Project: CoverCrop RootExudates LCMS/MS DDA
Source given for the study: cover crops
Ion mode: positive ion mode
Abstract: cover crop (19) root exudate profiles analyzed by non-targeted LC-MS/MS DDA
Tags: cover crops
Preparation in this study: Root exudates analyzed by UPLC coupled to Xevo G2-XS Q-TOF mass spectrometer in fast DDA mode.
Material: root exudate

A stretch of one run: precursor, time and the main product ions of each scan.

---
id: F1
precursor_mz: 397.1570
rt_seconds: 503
MZ: [295.1156, 341.1236, 281.0949, 281.1067, 267.0497, 121.1038, 357.2079, 187.1522, 161.1344, 95.0854, 189.1647, 335.2157, 379.2361, 126.0968, 153.0520, 267.1290, 93.0706, 221.1202, 223.1124, 338.2140, 192.1381, 123.1218, 133.1036, 202.1331, 281.1563, 296.1200, 379.2711, 325.0721]
h: [100, 90, 56, 48, 20, 19, 18, 15, 14, 14, 14, 14, 13, 13, 13, 13, 13, 12, 12, 11, 10, 10, 10, 10, 10, 9, 9, 9]

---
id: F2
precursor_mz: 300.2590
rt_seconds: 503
MZ: [104.0747, 104.0684, 58.0631, 58.0673, 143.0835, 201.0586, 231.1432, 67.0569, 170.0986, 123.1057, 137.0575, 230.0981, 214.1280, 107.0832, 119.0856, 174.1345, 203.1347, 99.0820, 145.0967, 202.1686, 123.1158, 173.1430, 211.8802, 240.9655, 255.1723, 110.0333, 175.1475, 211.1590]
h: [100, 61, 18, 16, 11, 9, 8, 8, 8, 7, 7, 7, 7, 6, 6, 6, 6, 6, 6, 6, 6, 6, 5, 5, 5, 5, 5, 5]

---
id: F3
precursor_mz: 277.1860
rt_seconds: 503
MZ: [93.0701, 105.0701, 107.0843, 91.0523, 91.0583, 81.0668, 135.1193, 119.0847, 121.1034, 95.0862, 201.0454, 109.1021, 262.1606, 131.0899, 133.1026, 145.1075, 79.0527, 149.1046, 175.1512, 148.1168, 67.0532, 137.1035, 213.1752, 235.1507, 107.0528, 81.0742, 77.0419, 192.1474]
h: [100, 68, 61, 46, 40, 36, 34, 32, 31, 31, 29, 28, 27, 27, 27, 25, 23, 21, 21, 20, 18, 17, 17, 17, 16, 15, 15, 15]

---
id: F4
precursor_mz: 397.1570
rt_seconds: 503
MZ: [281.0995, 295.1198, 341.1207, 121.1018, 289.7036, 195.0627, 107.0890, 267.1243, 357.2190, 221.1182, 285.0565, 296.1193, 341.1361, 253.1787, 217.1721, 197.1258, 274.2380, 133.1000, 267.0468, 245.1573, 342.1306, 351.1943, 109.1041, 123.0832, 229.1243, 235.1150, 337.7274, 171.1132]
h: [100, 72, 55, 43, 32, 27, 27, 24, 24, 24, 22, 22, 21, 20, 19, 19, 19, 19, 18, 17, 17, 17, 17, 17, 17, 17, 17, 16]

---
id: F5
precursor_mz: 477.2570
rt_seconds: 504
MZ: [291.1995, 419.2816, 194.1282, 459.2729, 293.2182, 415.3247, 431.2941, 217.1259, 389.2347, 389.2582, 420.2606, 303.2361, 459.3069, 194.1620, 417.3361, 419.2536, 349.2029, 389.3025, 185.1368, 298.2285, 335.2251, 322.1920, 433.2888, 194.1167, 379.2153, 275.1637, 137.1015, 234.1933]
h: [100, 95, 94, 90, 87, 86, 85, 75, 72, 72, 70, 68, 66, 66, 66, 66, 65, 64, 63, 63, 62, 61, 60, 59, 57, 57, 55, 55]

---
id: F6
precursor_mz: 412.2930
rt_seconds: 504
MZ: [320.2589, 297.0414, 149.0261, 91.0571, 72.0820, 355.0874, 300.1955, 321.2636, 189.0589, 91.0513, 207.0667, 301.2073, 238.2564, 95.0478, 328.2493, 125.0998, 161.9966, 256.2747, 355.0687, 233.1885, 395.1803, 189.0511, 174.1128, 209.1147, 341.1954, 93.0722, 198.0614, 261.1667]
h: [100, 54, 40, 22, 21, 17, 13, 13, 11, 10, 9, 7, 5, 5, 5, 4, 4, 4, 4, 4, 3, 3, 3, 3, 3, 3, 3, 3]

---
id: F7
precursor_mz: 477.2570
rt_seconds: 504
MZ: [419.2554, 419.2816, 417.2708, 431.2964, 415.2848, 389.2701, 123.0790, 417.2438, 299.1947, 459.2996, 459.2641, 459.2803, 393.1887, 319.2281, 433.3073, 135.0852, 226.1686, 442.2978, 389.3178, 181.0886, 193.1160, 281.1420, 460.2857, 249.1983, 221.1325, 265.1433, 169.0841, 333.2478]
h: [100, 84, 80, 78, 70, 56, 56, 56, 54, 53, 52, 52, 47, 44, 44, 43, 43, 42, 41, 41, 39, 39, 39, 38, 36, 36, 35, 35]

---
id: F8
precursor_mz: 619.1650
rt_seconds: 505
MZ: [149.0234, 207.0650, 355.0838, 561.1398, 247.0977, 189.0555, 339.0956, 413.1269, 208.0661, 562.1454, 171.0440, 339.0819, 561.1606, 356.0883, 395.1185, 150.0262, 208.0782, 248.1029]
h: [100, 88, 21, 16, 14, 13, 6, 5, 5, 5, 5, 4, 3, 3, 3, 3, 2, 2]

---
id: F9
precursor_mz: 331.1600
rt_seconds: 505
MZ: [123.0800, 203.1095, 193.0897, 193.0804, 313.1864, 314.1764, 287.2162, 121.1102, 137.1052, 109.0997, 148.1104, 313.1711, 313.2767, 124.0863, 121.0993, 172.1367, 105.0750, 226.2239, 107.0848, 69.0699, 145.0584, 91.0588, 121.0685, 96.0884, 176.1508, 303.3076, 153.0518, 313.1068]
h: [100, 96, 87, 78, 65, 32, 27, 24, 19, 17, 15, 15, 14, 14, 13, 13, 13, 12, 11, 11, 11, 11, 11, 10, 10, 9, 9, 9]

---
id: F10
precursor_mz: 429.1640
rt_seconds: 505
MZ: [185.1455, 389.1885, 411.2759, 322.7192, 299.1754, 290.1737, 412.2459, 386.2414, 399.2618, 163.0461, 203.0966, 370.7223, 134.0958, 161.1022, 394.2958, 411.2455, 204.1080, 370.7537, 175.0841, 370.0828, 274.1439, 373.1711, 243.1289, 379.8865, 239.1248, 96.0217, 231.1021, 283.1995]
h: [100, 98, 95, 85, 74, 73, 63, 59, 58, 57, 56, 53, 52, 52, 52, 51, 46, 46, 44, 44, 43, 43, 40, 40, 40, 39, 39, 39]

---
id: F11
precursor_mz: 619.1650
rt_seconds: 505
MZ: [149.0235, 207.0656, 561.1385, 355.0818, 189.0547, 208.0690, 339.0897, 247.0946, 413.1231, 297.0421, 562.1526, 247.1083, 561.1617, 121.0290, 171.0423, 150.0246, 356.0872]
h: [100, 86, 14, 14, 12, 7, 6, 6, 5, 4, 4, 4, 4, 3, 3, 3, 3]

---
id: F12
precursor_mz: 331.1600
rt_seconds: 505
MZ: [123.0799, 193.0832, 203.1030, 313.1806, 204.1166, 107.0885, 91.0519, 147.1160, 132.0910, 95.0878, 216.1900, 314.1917, 313.1971, 327.1687, 112.0385, 205.0800, 136.1203, 314.2430, 205.1610, 134.0731, 136.0829, 199.1531, 134.1092, 151.1098, 161.1317, 133.0994, 216.1609, 109.0694]
h: [100, 70, 68, 57, 21, 20, 15, 15, 14, 13, 12, 11, 11, 11, 10, 9, 9, 9, 8, 8, 8, 8, 8, 7, 7, 7, 7, 7]

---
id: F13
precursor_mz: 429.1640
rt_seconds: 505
MZ: [268.1904, 389.1956, 412.2926, 123.0806, 231.1372, 267.1748, 402.7592, 412.2531, 205.0664, 300.2536, 411.2307, 203.1073, 328.2299, 320.2126, 276.2042, 225.0741, 385.2625, 411.2719, 307.2818, 134.0914, 218.1168, 346.2385, 310.1806, 177.1236, 259.2155, 257.1527, 338.9497, 93.0722]
h: [100, 98, 93, 92, 87, 85, 72, 65, 64, 63, 62, 59, 56, 52, 49, 48, 46, 43, 42, 41, 41, 41, 40, 39, 39, 38, 38, 37]

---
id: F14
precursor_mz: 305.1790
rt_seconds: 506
MZ: [95.0870, 124.0805, 159.1187, 109.0674, 287.2310, 119.0853, 121.1013, 107.0877, 149.0955, 105.0729, 142.0809, 172.1135, 139.0785, 221.1311, 123.0817, 163.1351, 261.1085, 109.1011, 141.0252, 276.1363, 111.0440, 185.1386, 260.1456, 136.0511, 220.1793, 111.0851, 185.0946, 196.1154]
h: [100, 84, 79, 78, 77, 65, 60, 50, 50, 49, 49, 49, 44, 43, 42, 40, 40, 39, 39, 39, 38, 37, 37, 35, 33, 32, 32, 32]

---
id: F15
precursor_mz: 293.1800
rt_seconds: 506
MZ: [123.0813, 133.0998, 125.0975, 215.1874, 93.0708, 159.1128, 161.0594, 147.1162, 121.1025, 107.0859, 148.0404, 193.1300, 173.1349, 125.0910, 247.2205, 121.0899, 123.1191, 265.1402, 149.1327, 275.1583, 95.0484, 267.0983, 96.0627, 119.9394, 276.1787, 105.0686, 177.1428, 91.0533]
h: [100, 54, 44, 42, 40, 39, 39, 37, 37, 34, 31, 31, 30, 29, 29, 28, 28, 27, 26, 26, 24, 24, 24, 24, 24, 23, 23, 23]

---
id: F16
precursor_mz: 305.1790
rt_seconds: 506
MZ: [123.1193, 133.1009, 141.0338, 202.1310, 109.1010, 191.1161, 185.0923, 83.0860, 262.1775, 193.1516, 121.1000, 178.1714, 260.2057, 186.1245, 138.1296, 107.0925, 163.1191, 159.1244, 103.0341, 222.1360, 105.0732, 291.1934, 107.0199, 93.0719, 136.0802, 161.1039, 203.1411, 142.0864]
h: [100, 98, 92, 79, 77, 77, 76, 75, 75, 69, 68, 65, 63, 62, 58, 57, 57, 56, 55, 54, 50, 50, 49, 48, 44, 44, 44, 43]

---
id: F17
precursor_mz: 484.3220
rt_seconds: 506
MZ: [185.1534, 186.1591, 466.2947, 468.3091, 133.0839, 321.2404, 97.0673, 427.3147, 133.0933]
h: [100, 12, 4, 3, 3, 3, 2, 2, 2]

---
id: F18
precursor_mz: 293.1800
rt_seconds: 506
MZ: [95.0865, 113.0784, 193.1642, 275.2207, 109.0647, 119.0849, 177.0715, 79.0548, 161.1464, 177.1352, 121.0990, 137.1020, 107.0855, 159.1166, 151.1172, 108.0931, 107.0943, 276.0901, 121.1076, 217.0990, 171.1145, 109.1011, 123.1148, 109.0942, 97.1035, 145.0966, 261.1241, 206.0653]
h: [100, 85, 78, 66, 65, 51, 46, 44, 44, 44, 44, 44, 40, 38, 37, 35, 33, 33, 32, 31, 28, 27, 26, 25, 25, 24, 24, 23]

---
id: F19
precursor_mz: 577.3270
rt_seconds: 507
MZ: [577.3253, 430.2264, 424.8206, 338.2643, 440.2245, 560.3779, 163.1129, 559.3192, 404.2282, 277.2131, 477.2621, 560.3130, 352.1580, 389.2331, 406.2138, 403.1700, 181.0944, 193.0934, 495.3406, 392.2433, 519.3196, 353.1972, 378.2326, 511.7864, 518.2845, 133.0896, 181.1269, 389.1596]
h: [100, 7, 6, 5, 5, 4, 4, 4, 4, 4, 4, 4, 3, 3, 3, 3, 3, 3, 3, 3, 3, 3, 3, 3, 3, 3, 3, 3]

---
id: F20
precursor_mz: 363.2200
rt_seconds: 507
MZ: [305.2159, 147.1178, 105.0723, 123.0762, 133.1044, 179.1053, 346.2427, 119.0865, 318.2173, 305.2007, 328.1941, 167.1095, 110.0675, 306.2146, 125.0461, 166.1279, 247.1843, 93.0691, 173.1224, 224.1403, 135.1163, 149.0969, 154.0980, 95.0848, 111.0839, 345.2310, 175.1177, 281.1370]
h: [100, 53, 39, 33, 31, 29, 26, 24, 24, 22, 22, 20, 18, 18, 17, 17, 17, 17, 16, 16, 16, 16, 16, 15, 15, 15, 15, 14]

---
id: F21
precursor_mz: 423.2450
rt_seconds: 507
MZ: [210.0859, 405.2746, 123.0841, 377.2821, 149.1465, 210.0759, 187.1331, 124.1237, 110.0347, 227.1532, 219.1814, 174.1065, 139.0785, 277.2534, 109.1025, 343.3037, 121.1077, 107.0870, 219.1387, 231.0927, 368.2515, 95.0888, 251.1868, 131.0864, 273.1902, 394.2475, 122.9318, 123.0401]
h: [100, 79, 62, 55, 51, 50, 44, 42, 42, 42, 41, 40, 39, 39, 39, 38, 36, 36, 36, 36, 34, 33, 32, 31, 31, 31, 30, 30]

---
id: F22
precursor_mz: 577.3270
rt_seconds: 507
MZ: [577.3304, 560.3693, 123.0810, 321.2636, 221.1537, 382.0186, 516.3583, 105.0715, 337.7325, 112.1134, 236.1719, 569.2968, 291.1003, 386.2511, 158.1325, 455.2901, 493.2236, 169.0986, 407.2490, 306.2150, 533.2865, 159.1202, 543.3175, 449.3001, 137.1255, 149.0265, 261.1522, 410.2718]
h: [100, 9, 6, 6, 6, 5, 5, 5, 5, 5, 5, 4, 4, 4, 4, 4, 4, 4, 4, 4, 4, 4, 4, 4, 4, 3, 3, 3]

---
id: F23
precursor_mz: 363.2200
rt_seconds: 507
MZ: [305.2101, 305.2264, 363.2159, 123.0812, 137.0943, 111.0454, 135.1123, 157.1031, 135.1218, 251.1847, 262.1876, 97.1057, 161.0945, 236.1633, 189.1241, 147.1129, 150.1056, 235.1364, 173.1347, 123.0896, 131.0861, 281.1300, 308.1862, 163.1102, 267.2059, 171.1222, 301.2734, 246.9075]
h: [100, 35, 31, 26, 26, 24, 23, 20, 20, 18, 18, 18, 17, 17, 16, 15, 15, 15, 15, 15, 14, 14, 14, 13, 13, 13, 13, 12]

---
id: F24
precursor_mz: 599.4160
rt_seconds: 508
MZ: [311.1273, 117.0924, 175.1329, 312.1291, 59.0497, 233.1781, 115.0739, 450.6737, 101.1019, 142.9439, 582.3806, 460.2686, 479.4065, 175.1155, 582.4484, 115.0536, 489.2777, 357.2965, 112.1172, 427.2617, 581.2850, 176.1374]
h: [100, 38, 17, 16, 8, 8, 4, 3, 3, 3, 3, 3, 2, 2, 2, 2, 2, 2, 2, 2, 2, 2]

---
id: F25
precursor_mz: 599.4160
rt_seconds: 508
MZ: [311.1274, 117.0913, 175.1322, 312.1312, 599.4121, 115.0740, 59.0501, 313.1235, 581.2905, 142.9382, 59.0540, 119.0894, 101.0972, 118.0949, 444.3084, 534.8324, 582.3139]
h: [100, 58, 16, 10, 8, 7, 5, 5, 4, 4, 3, 3, 3, 3, 3, 2, 2]

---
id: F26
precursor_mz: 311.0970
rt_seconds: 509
MZ: [227.1191, 255.1348, 91.0566, 166.1413, 79.0560, 270.2008, 142.9406, 161.0977, 255.1210, 81.0740, 162.1030, 177.1151, 210.1283, 81.0675, 181.0905, 271.2336, 293.1735, 141.0951, 186.1227, 234.1548, 196.1094, 106.0647, 166.1618, 201.1149, 144.0874, 216.1210, 83.0461, 293.2188]
h: [100, 71, 69, 65, 58, 53, 44, 42, 41, 40, 39, 39, 38, 34, 34, 34, 33, 31, 31, 31, 30, 29, 29, 29, 28, 28, 26, 26]

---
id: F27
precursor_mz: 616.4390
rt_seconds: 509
MZ: [117.0916, 175.1345, 233.1770, 185.1536, 115.0773, 59.0525, 59.0467, 118.1008, 579.3685, 329.0976, 599.4307, 138.0977, 291.2285, 327.1022, 484.3107, 234.1796, 335.2046, 599.7441, 118.0958, 458.8110, 115.0843, 545.3269, 598.3567, 535.3047, 599.4096, 576.3212, 607.2250, 159.1216]
h: [100, 97, 21, 17, 15, 11, 11, 9, 8, 8, 8, 7, 7, 6, 6, 6, 6, 6, 6, 5, 5, 5, 4, 4, 4, 4, 4, 4]

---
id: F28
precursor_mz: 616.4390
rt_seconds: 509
MZ: [117.0916, 175.1328, 233.1825, 233.1704, 185.1518, 59.0512, 329.0965, 598.3462, 176.1413, 328.1048, 185.1649, 327.1045, 234.1742, 147.1084, 291.2187, 484.2907, 460.2349, 518.3134, 329.0824, 344.2318, 452.2708, 548.2565, 600.3759, 241.1687, 251.1911, 99.0892, 231.1369, 115.0795]
h: [100, 52, 13, 12, 7, 7, 7, 6, 6, 6, 5, 5, 5, 4, 4, 4, 4, 4, 4, 3, 3, 3, 3, 3, 3, 3, 3, 3]

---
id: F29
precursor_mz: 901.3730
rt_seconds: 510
MZ: [901.3705, 604.9126, 342.2179, 872.4512, 581.9965, 769.4831, 307.2404, 847.3525, 405.2330, 231.0823, 783.3822, 861.4081, 613.3228, 740.8183, 680.8277, 738.4484, 797.3071, 806.3769, 871.3967, 685.7141, 792.9187, 559.2663, 564.5801, 666.4361, 745.4852, 321.1473, 883.1624, 891.5862]
h: [100, 3, 2, 2, 2, 2, 1, 1, 1, 1, 1, 1, 1, 1, 1, 1, 1, 1, 1, 1, 1, 1, 1, 1, 1, 1, 1, 1]

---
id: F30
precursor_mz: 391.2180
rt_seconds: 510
MZ: [303.2329, 391.2170, 373.2379, 345.2521, 119.0889, 311.1330, 121.0991, 319.1845, 333.1904, 374.2265, 123.0820, 187.1477, 345.2343, 223.1324, 304.2415, 346.2772, 351.1530, 154.1613, 147.0872, 261.1893, 95.0902, 164.1235, 303.6943, 327.2404, 329.2186, 142.9357, 373.2148, 293.1324]
h: [100, 91, 78, 30, 22, 20, 19, 18, 17, 17, 16, 15, 14, 14, 14, 14, 14, 13, 12, 12, 11, 11, 11, 11, 11, 10, 10, 10]

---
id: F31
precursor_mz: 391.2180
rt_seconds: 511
MZ: [373.2387, 303.2258, 329.2469, 374.2453, 303.2429, 345.2450, 351.1775, 371.8016, 119.0862, 304.2356, 333.1967, 95.0918, 173.9218, 331.1842, 109.1097, 373.2735, 290.1738, 179.1093, 277.1449, 121.0729, 123.1168, 139.0772, 95.0839, 275.1397, 121.1018, 79.0598, 109.0598, 163.1142]
h: [100, 94, 82, 69, 56, 43, 28, 28, 26, 25, 23, 23, 22, 21, 20, 20, 20, 19, 19, 19, 19, 18, 18, 18, 18, 17, 17, 16]

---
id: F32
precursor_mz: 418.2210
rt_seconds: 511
MZ: [203.1069, 263.1306, 277.1437, 231.1042, 175.1122, 235.1302, 249.1464, 235.1435, 277.1625, 281.1707, 249.1592, 204.1047, 264.1359, 281.1825, 113.0622, 360.2314, 401.2664, 105.0665, 175.1556, 204.1173, 225.1445, 278.1436, 361.2356, 400.2499, 305.2115, 363.2286, 331.2611, 107.0890]
h: [100, 56, 55, 21, 20, 20, 15, 11, 9, 9, 9, 8, 7, 6, 6, 5, 5, 5, 5, 5, 5, 5, 4, 4, 4, 4, 4, 4]

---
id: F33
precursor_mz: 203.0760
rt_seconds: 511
MZ: [105.0701, 142.0780, 145.0641, 91.0556, 160.0922, 129.0691, 141.0702, 107.0906, 119.0829, 117.0690, 161.0999, 115.0615, 131.0958, 119.0484, 116.0613, 131.0855, 143.0838, 145.0993, 79.0564, 132.0892, 118.0729, 133.0730, 159.0791, 147.1115, 161.0917, 157.1078, 77.0403, 117.0766]
h: [100, 58, 57, 56, 47, 44, 40, 31, 29, 23, 22, 22, 22, 20, 18, 18, 17, 16, 14, 13, 13, 12, 12, 12, 12, 11, 11, 11]

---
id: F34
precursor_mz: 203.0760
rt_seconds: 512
MZ: [105.0695, 91.0554, 119.0849, 117.0727, 141.0756, 142.0808, 128.0572, 145.0710, 175.1226, 159.0802, 160.0892, 134.1036, 116.0600, 135.0830, 133.0658, 115.0541, 133.0732, 133.0842, 175.1120, 142.0737, 147.1161, 145.0620, 203.0778, 131.0921, 131.0826, 129.0634, 129.0713, 130.0749]
h: [100, 92, 74, 60, 48, 42, 39, 37, 31, 29, 29, 25, 23, 23, 23, 23, 22, 22, 21, 21, 21, 18, 18, 18, 17, 15, 15, 14]

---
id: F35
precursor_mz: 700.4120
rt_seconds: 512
MZ: [133.0842, 177.1125, 121.0638, 683.4102, 269.1601, 147.0870, 684.4230, 133.0933, 105.0707, 89.0604, 690.8951, 178.1293, 221.1460, 251.1419, 177.1256, 545.3901, 394.2807, 476.2234, 353.2192, 295.1859, 89.0671, 696.0743, 683.3801, 579.3360, 363.2541, 619.3271, 419.2509, 486.2086]
h: [100, 51, 35, 34, 31, 28, 27, 27, 23, 22, 21, 20, 18, 17, 16, 16, 15, 15, 14, 14, 12, 12, 11, 11, 11, 11, 10, 10]

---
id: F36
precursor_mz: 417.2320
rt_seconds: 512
MZ: [224.1449, 263.1368, 203.1114, 203.1038, 277.1531, 263.1235, 359.2154, 225.1478, 146.0964, 175.1118, 231.1034, 137.1002, 249.1424, 149.1343, 277.1400, 185.1307, 359.2318, 219.1514, 120.0810, 220.1348, 235.1322, 95.0854, 376.2239, 329.2497, 400.2771, 400.2187, 377.2201, 112.1127]
h: [100, 28, 25, 24, 22, 19, 17, 12, 11, 10, 9, 8, 8, 7, 7, 7, 7, 7, 6, 6, 6, 6, 6, 6, 6, 5, 5, 5]

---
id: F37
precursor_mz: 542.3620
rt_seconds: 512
MZ: [101.0599, 365.2138, 525.3041, 395.7792, 205.1558, 161.1425, 217.1463, 524.2983, 102.0624, 498.2723, 163.1566, 502.3176, 198.1357, 397.2178, 99.0826, 125.0977, 246.1506, 344.2226, 448.3040, 442.3031, 487.3056, 374.1939, 499.3243, 414.2838, 483.2888, 485.2886, 112.1152, 379.2041]
h: [100, 8, 7, 7, 6, 6, 5, 5, 5, 5, 5, 5, 4, 4, 4, 4, 4, 4, 4, 4, 3, 3, 3, 3, 3, 3, 3, 3]

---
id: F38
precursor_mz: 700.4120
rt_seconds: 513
MZ: [133.0873, 269.1518, 684.4064, 683.4037, 105.0715, 121.0649, 429.2594, 649.9199, 177.1075, 89.0625, 513.9129, 225.1351, 501.8568, 269.1725, 131.0951, 362.6736, 630.3074, 177.1173, 567.3170, 653.4504, 371.2271, 683.3793, 173.1004, 121.0747, 577.3522, 450.2436, 105.0672, 561.3616]
h: [100, 45, 43, 38, 27, 25, 23, 22, 22, 22, 21, 20, 20, 19, 18, 18, 18, 17, 17, 14, 14, 14, 14, 13, 13, 13, 13, 13]

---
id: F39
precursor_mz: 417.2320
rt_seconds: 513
MZ: [224.1452, 359.2214, 203.1068, 203.1146, 225.1545, 399.3072, 274.1752, 330.2785, 135.1185, 263.1653, 357.2073, 249.1599, 329.2552, 133.1031, 227.1887, 276.1761, 235.1356, 119.0851, 317.2188, 293.1934, 235.1440, 263.1358, 335.2422, 261.1461, 357.2205, 279.1595, 390.2849, 235.1091]
h: [100, 77, 66, 59, 46, 38, 31, 30, 28, 28, 26, 24, 23, 22, 22, 22, 22, 21, 21, 21, 21, 20, 20, 19, 18, 18, 18, 18]

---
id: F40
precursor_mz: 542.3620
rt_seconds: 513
MZ: [101.0603, 542.3687, 426.2892, 133.0846, 452.2704, 121.0668, 524.2960, 416.2451, 268.1368, 481.3176, 138.0975, 102.0658, 188.1568, 357.1873, 428.2700, 159.1030, 466.3016, 514.2554, 284.2091, 385.2658, 464.8143, 498.3145, 499.2325]
h: [100, 7, 4, 4, 4, 4, 3, 3, 3, 3, 2, 2, 2, 2, 2, 2, 2, 2, 2, 2, 2, 2, 2]

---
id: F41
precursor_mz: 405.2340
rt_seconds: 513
MZ: [277.1861, 387.2542, 347.2163, 388.3001, 237.1472, 347.2320, 246.1138, 345.2106, 343.2580, 387.2198, 134.1062, 124.0873, 83.0866, 387.2711, 345.1904, 165.1260, 280.1891, 133.1024, 200.0687, 115.0810, 387.3088, 388.2475, 365.1601, 233.1542, 181.0754, 212.1225, 364.1903, 119.0826]
h: [100, 84, 80, 66, 63, 63, 57, 50, 49, 47, 47, 44, 42, 41, 38, 36, 35, 33, 32, 32, 32, 32, 31, 31, 30, 30, 30, 30]

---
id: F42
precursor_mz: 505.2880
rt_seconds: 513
MZ: [505.2812, 487.3386, 335.2242, 417.3068, 487.2663, 487.3123, 288.2025, 391.2162, 123.0818, 445.2431, 255.0860, 488.3008, 470.3345, 336.2323, 448.2889, 462.2924, 235.1327, 336.1956, 465.2583, 153.0928, 162.1357, 262.1721, 487.2767, 306.6691, 319.1888, 446.2685, 219.1393, 163.1142]
h: [100, 11, 10, 9, 9, 7, 6, 6, 6, 6, 6, 6, 5, 5, 5, 4, 4, 4, 4, 4, 4, 4, 4, 4, 4, 4, 4, 3]

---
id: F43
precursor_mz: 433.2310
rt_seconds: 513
MZ: [373.2354, 415.2803, 375.2212, 345.2379, 124.0751, 375.2484, 299.1645, 137.0966, 107.0908, 293.1768, 415.2426, 305.1711, 193.0870, 345.2530, 371.2290, 175.1132, 343.2599, 376.2608, 296.1611, 387.2364, 328.2384, 351.1977, 388.2912, 393.1370, 335.2489, 376.2142, 415.2305, 355.2652]
h: [100, 95, 68, 64, 61, 56, 52, 49, 47, 45, 42, 42, 41, 40, 40, 40, 40, 38, 38, 38, 37, 37, 37, 37, 36, 36, 36, 32]

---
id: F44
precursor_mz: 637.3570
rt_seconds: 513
MZ: [637.3560, 363.1822, 621.3651, 294.1856, 436.3321, 474.3003, 507.9442, 580.2597, 574.3997, 489.8573, 209.1205, 619.4161, 466.2686, 307.1983, 597.3095, 112.1113, 515.2341, 553.2162, 379.2579, 482.2917, 619.4407, 246.1313, 89.0651, 371.2027, 219.1437, 373.2019, 483.3441, 504.2241]
h: [100, 2, 1, 1, 1, 1, 1, 1, 1, 1, 1, 1, 1, 1, 1, 1, 1, 1, 1, 1, 1, 1, 1, 1, 1, 1, 1, 1]

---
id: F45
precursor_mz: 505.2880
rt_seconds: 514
MZ: [487.2769, 447.2425, 189.1378, 245.1559, 295.1581, 417.3130, 447.2755, 335.2120, 488.3349, 443.3232, 417.3295, 193.0837, 205.0996, 155.0392, 445.2152, 293.1789, 377.1517, 392.2094, 151.1107, 445.2475, 391.2235, 487.1363, 291.1205, 487.3223, 194.1386, 360.1836, 349.1766, 349.2025]
h: [100, 72, 69, 55, 51, 49, 45, 43, 43, 42, 41, 41, 40, 38, 38, 37, 37, 35, 34, 34, 33, 33, 32, 32, 31, 31, 29, 27]

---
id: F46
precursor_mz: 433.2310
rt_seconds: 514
MZ: [415.2822, 415.2463, 375.2158, 295.1610, 375.2455, 373.2486, 295.1494, 330.7273, 261.1519, 371.2602, 202.1699, 415.3112, 329.2566, 345.2341, 352.2725, 223.1398, 262.1824, 345.2494, 262.1519, 393.2263, 137.0966, 274.0937, 291.2104, 237.1175, 221.1113, 389.2687, 319.2007, 389.2223]
h: [100, 96, 94, 65, 63, 61, 60, 56, 53, 49, 45, 42, 42, 40, 38, 34, 34, 34, 34, 34, 32, 32, 32, 32, 31, 31, 30, 30]

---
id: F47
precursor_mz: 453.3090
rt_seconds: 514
MZ: [233.1530, 435.3309, 187.1522, 417.3131, 189.1641, 436.3318, 173.1303, 135.0818, 175.1530, 159.1175, 201.1672, 173.1408, 199.1488, 171.1183, 119.0854, 133.1006, 109.1073, 247.1730, 435.3098, 145.1019, 107.0891, 312.2647, 157.1023, 123.0812, 191.1441, 255.1910, 209.1386, 405.3201]
h: [100, 75, 56, 55, 38, 35, 33, 33, 32, 32, 31, 29, 29, 29, 28, 28, 27, 27, 25, 23, 22, 21, 20, 20, 18, 17, 16, 15]

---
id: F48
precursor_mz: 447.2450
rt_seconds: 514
MZ: [385.2755, 176.1449, 389.2271, 359.2699, 359.2506, 429.3148, 387.2585, 226.0917, 389.2647, 235.1324, 298.2176, 387.2082, 203.1033, 365.2820, 407.2354, 430.2928, 233.1135, 388.2318, 151.0859, 187.1125, 263.1715, 372.2302, 100.1151, 347.2090, 217.1626, 404.2835, 190.1703, 429.2353]
h: [100, 60, 48, 47, 45, 34, 33, 33, 31, 31, 24, 24, 24, 23, 23, 22, 21, 21, 21, 21, 21, 21, 20, 19, 18, 18, 18, 18]

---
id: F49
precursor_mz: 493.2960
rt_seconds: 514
MZ: [433.2526, 475.2541, 233.1200, 465.3887, 123.0802, 256.1375, 203.1163, 337.1765, 475.3021, 435.2571, 391.2845, 433.2711, 265.1354, 273.1617, 366.1761, 406.2384, 436.2118, 380.2085, 371.2988, 405.3419, 265.1919, 448.2670, 279.1299, 367.1729, 331.1616, 344.2012, 371.2134, 379.1991]
h: [100, 82, 80, 73, 72, 70, 68, 67, 64, 60, 56, 55, 55, 55, 55, 54, 52, 50, 49, 49, 48, 48, 47, 47, 45, 45, 45, 44]

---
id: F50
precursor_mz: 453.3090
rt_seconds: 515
MZ: [233.1517, 173.1324, 189.1644, 159.1178, 187.1455, 453.3058, 187.1537, 417.3155, 175.1488, 233.1651, 165.1336, 405.3132, 435.3169, 131.0856, 247.1729, 225.1757, 205.1651, 435.3343, 169.1029, 171.1271, 217.1643, 201.1664, 255.0981, 191.1448, 149.0966, 121.1001, 133.1008, 323.2361]
h: [100, 88, 79, 65, 46, 42, 36, 35, 34, 34, 33, 29, 29, 28, 27, 24, 23, 21, 20, 20, 19, 19, 18, 17, 17, 17, 16, 16]

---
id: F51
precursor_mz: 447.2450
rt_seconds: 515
MZ: [389.2345, 429.2529, 176.1521, 359.2590, 429.2723, 390.2385, 249.1580, 190.1586, 347.2011, 263.1345, 307.1531, 279.2025, 407.2870, 359.2702, 176.1363, 261.1523, 305.2274, 389.1893, 279.1735, 403.2426, 277.1864, 123.0897, 263.1636, 365.2751, 149.0287, 161.0916, 211.1567, 193.0846]
h: [100, 87, 74, 60, 50, 33, 32, 31, 31, 31, 30, 29, 28, 26, 26, 25, 25, 25, 25, 24, 22, 22, 22, 22, 21, 21, 21, 21]
